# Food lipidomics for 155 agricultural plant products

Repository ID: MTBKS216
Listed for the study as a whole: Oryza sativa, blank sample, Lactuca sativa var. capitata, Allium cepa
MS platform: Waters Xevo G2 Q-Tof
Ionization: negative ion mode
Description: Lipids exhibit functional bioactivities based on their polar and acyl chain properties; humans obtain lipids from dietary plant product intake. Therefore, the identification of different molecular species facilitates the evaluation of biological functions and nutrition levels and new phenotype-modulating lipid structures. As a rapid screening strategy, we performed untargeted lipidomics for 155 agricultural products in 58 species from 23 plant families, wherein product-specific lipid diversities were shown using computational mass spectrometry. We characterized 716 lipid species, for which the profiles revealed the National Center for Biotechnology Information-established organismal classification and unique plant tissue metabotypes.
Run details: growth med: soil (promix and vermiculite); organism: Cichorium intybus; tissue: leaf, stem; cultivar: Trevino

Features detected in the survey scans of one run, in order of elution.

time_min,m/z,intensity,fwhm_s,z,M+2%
8.67,938.533,1.7e2,1,-,-
8.67,148.054,1.6e2,2,-,-
8.67,674.475,1.5e2,2,-,-
8.67,696.475,6.9e2,5,-,-
8.67,691.424,4.7e2,2,-,-
8.68,693.451,7.0e2,2,-,-
8.68,791.413,4.2e2,3,-,-
8.68,322.715,2.4e2,1,-,-
8.69,734.443,2.1e2,3,-,-
8.69,134.036,1.9e2,1,-,-
8.69,670.465,3.6e2,4,-,-
8.69,951.497,1.7e2,2,-,-
8.69,699.507,1.9e2,3,-,-
8.69,142.887,1.7e2,4,-,-
8.70,123.056,1.8e2,2,-,-
8.70,195.810,1.6e2,2,-,-
8.70,696.465,5.9e2,5,-,-
8.71,197.808,2.8e2,2,-,-
8.71,780.453,2.3e2,2,-,-
8.72,146.964,1.7e2,4,-,-
8.73,1047.833,2.0e2,3,-,-
8.73,793.367,1.9e2,1,-,-
8.73,735.470,1.9e2,3,-,-
8.73,144.882,2.8e2,2,-,-
8.73,781.470,2.0e2,3,-,-
8.73,734.489,1.9e2,2,-,-
8.73,134.035,1.6e2,2,-,-
8.74,951.521,1.7e2,3,-,-
8.74,142.881,2.0e2,4,-,-
8.74,121.045,1.6e2,3,-,-
8.75,691.448,3.2e2,2,-,-
8.75,699.490,2.4e2,1,-,-
8.75,137.011,2.0e2,1,-,-
8.75,791.439,3.5e2,3,-,-
8.76,756.451,2.8e2,3,-,-
8.76,707.462,1.5e2,4,-,-
8.76,545.497,2.5e2,6,-,-
8.76,754.430,1.6e2,3,-,-
8.78,106.041,2.8e2,2,-,-
8.78,758.459,1.5e2,3,-,-
8.78,134.036,3.1e2,3,-,-
8.78,938.551,1.9e2,4,-,-
8.79,674.489,2.1e2,1,-,-
8.79,107.025,1.6e2,2,-,-
8.79,870.635,2.9e2,2,-,-
8.79,182.839,2.2e2,2,-,-
8.80,144.883,3.3e2,4,-,-
8.80,127.053,2.2e2,2,-,-
8.80,729.417,2.6e2,2,-,-
8.80,734.473,1.7e2,3,-,-
8.81,951.501,2.8e2,2,1,-
8.81,737.454,1.6e2,2,-,-
8.81,691.438,4.1e2,2,-,-
8.81,142.884,2.7e2,3,-,-
8.81,1049.861,2.3e2,4,-,-
8.81,618.632,5.9e2,2,-,-
8.81,322.709,2.3e2,2,-,-
8.81,137.030,2.1e2,3,-,-
8.82,699.492,3.4e2,2,-,-
8.82,123.055,1.7e2,2,-,-
8.83,619.633,2.8e2,2,-,-
8.83,136.053,1.5e2,4,-,-
8.83,144.885,3.5e2,1,-,-
8.83,937.536,2.8e2,2,-,-
8.83,195.812,1.7e2,1,-,-
8.84,672.471,7.2e2,2,-,-
8.84,698.492,2.0e2,2,-,-
8.84,757.444,3.7e2,2,-,-
8.85,106.039,2.1e2,5,-,-
8.85,322.716,2.4e2,2,-,-
8.86,759.464,2.8e2,1,-,-
8.86,870.649,1.7e2,2,-,-
8.86,697.476,5.2e2,2,-,-
8.86,148.053,2.0e2,2,-,-
8.86,158.975,7.0e2,5,-,-
8.86,937.554,2.1e2,1,-,-
8.87,694.455,4.2e2,4,-,-
8.87,320.719,2.9e2,1,-,-
8.87,201.943,2.3e2,2,-,-
8.87,159.977,2.2e2,2,-,-
8.87,842.593,2.5e2,1,-,-
8.87,756.441,2.0e2,7,-,-
8.88,938.547,2.4e2,2,-,-
8.88,195.812,2.1e2,2,-,-
8.88,197.809,2.2e2,2,-,-
8.88,754.437,1.9e2,2,-,-
8.88,758.467,1.6e2,3,-,-
8.89,692.445,1.6e2,5,-,-
8.89,123.055,3.8e2,2,-,-
8.89,128.011,1.8e2,1,-,-
8.90,870.622,2.3e2,3,-,-
8.90,219.848,2.0e2,2,-,-
8.91,101.933,2.4e2,2,-,-
8.91,106.041,2.5e2,4,-,-
8.91,127.046,2.0e2,2,-,-
8.91,691.452,2.0e2,2,-,-
8.91,226.904,1.6e2,1,-,-
8.92,670.448,4.0e2,3,-,-
8.92,485.291,1.9e2,2,-,-
8.92,769.424,1.7e2,3,-,-
8.93,729.425,2.4e2,2,-,-
8.93,231.931,1.6e2,2,-,-
8.94,137.006,2.6e2,2,-,-
8.94,102.934,1.7e2,2,-,-
8.94,672.467,7.2e2,2,-,-
8.94,938.534,3.2e2,2,-,-
8.95,694.454,4.9e2,2,-,-
8.95,201.952,1.5e2,2,-,-
8.96,770.434,1.7e2,1,-,-
8.96,187.940,2.4e2,4,-,-
8.96,952.528,2.3e2,5,-,-
8.97,136.052,1.5e2,3,-,-
8.98,158.975,7.1e2,11,-,-
8.98,134.035,4.4e2,2,-,-
8.98,691.429,3.3e2,1,-,-
8.98,870.625,3.3e2,4,-,-
8.98,694.470,2.1e2,2,-,-
8.98,139.008,1.7e2,1,-,-
8.98,672.477,6.8e2,2,1,-
8.98,144.881,3.9e2,7,-,-
8.98,698.487,2.6e2,3,-,-
8.99,734.473,2.5e2,2,-,-
8.99,758.477,2.5e2,2,-,-
8.99,691.440,3.9e2,3,-,-
8.99,197.808,3.8e2,4,-,-
8.99,322.715,2.6e2,3,-,-
8.99,148.046,1.9e2,1,-,-
8.99,159.975,1.7e2,3,-,-
9.00,123.056,2.3e2,3,-,-
9.01,793.433,4.0e2,2,-,-
9.01,756.450,2.5e2,3,-,-
9.01,150.065,1.7e2,2,-,-
9.01,124.054,2.1e2,2,-,-
9.03,699.491,2.8e2,4,-,-
9.03,127.052,2.5e2,3,-,-
9.03,951.533,1.6e2,2,-,-
9.03,945.837,1.8e2,4,-,-
9.05,182.838,1.7e2,3,-,-
9.05,144.881,4.0e2,3,-,-
9.05,791.407,2.4e2,4,-,-
9.06,697.472,6.1e2,3,-,-
9.06,696.468,4.6e2,3,-,-
9.06,769.445,2.3e2,2,-,-
9.06,951.513,1.5e2,2,-,-
9.06,697.484,5.4e2,7,-,-
9.06,120.056,1.7e2,6,-,-
9.06,148.047,3.6e2,2,-,-
9.06,937.538,2.9e2,2,-,-
9.07,197.807,6.2e2,2,-,-
9.07,694.450,4.1e2,2,-,-
9.08,137.008,2.4e2,2,-,-
9.08,545.493,2.0e2,2,-,-
9.08,139.005,1.8e2,2,-,-
9.09,696.460,6.2e2,3,-,-
9.09,938.540,4.0e2,4,-,-
9.09,142.883,2.2e2,4,-,-
9.10,758.456,2.9e2,2,-,-
9.10,1478.061,1.7e2,2,-,-
9.10,699.511,1.6e2,2,-,-
9.11,187.942,1.9e2,2,-,-
9.12,1477.077,5.9e2,2,-,-
9.12,144.881,4.6e2,2,-,-
9.12,1351.880,4.4e2,3,-,-
9.12,107.025,3.7e2,2,-,-
9.12,1351.896,4.9e2,3,-,-
9.13,1353.874,4.2e2,2,-,-
9.13,937.533,3.9e2,3,-,-
9.13,692.443,2.0e2,4,-,-
9.13,1353.897,4.0e2,4,-,-
9.13,939.541,2.7e2,2,-,-
9.14,219.847,2.8e2,1,-,-
9.15,673.478,5.7e2,2,-,-
9.15,1352.887,4.4e2,5,-,-
9.16,670.466,3.5e2,3,-,-
9.16,1477.097,2.0e2,2,-,-
9.17,142.883,1.9e2,2,-,-
9.17,150.064,1.5e2,2,-,-
9.17,322.717,2.3e2,3,-,-
9.17,870.615,1.9e2,2,-,-
9.17,698.497,1.7e2,2,-,-
9.17,756.460,3.5e2,2,-,-
9.17,139.051,1.6e2,3,-,-
9.18,106.042,3.0e2,3,-,-
9.18,951.517,2.3e2,3,-,-
9.18,646.665,4.2e2,2,-,-
9.18,765.463,2.9e2,2,-,-
9.18,867.700,2.5e2,3,-,-
9.19,791.422,2.5e2,2,-,-
9.19,729.428,2.1e2,5,-,-
9.19,699.491,3.0e2,3,-,-
9.19,769.435,2.0e2,2,-,-
9.20,939.531,1.5e2,3,-,-
9.20,974.801,4.5e2,3,-,-
9.20,647.663,2.4e2,3,-,-
9.20,937.530,2.1e2,3,-,-
9.20,545.493,1.9e2,3,-,-
9.20,793.433,3.5e2,1,-,-
9.20,322.713,2.9e2,4,-,-
9.21,866.688,3.0e2,4,-,-
9.21,959.837,2.1e2,3,-,-
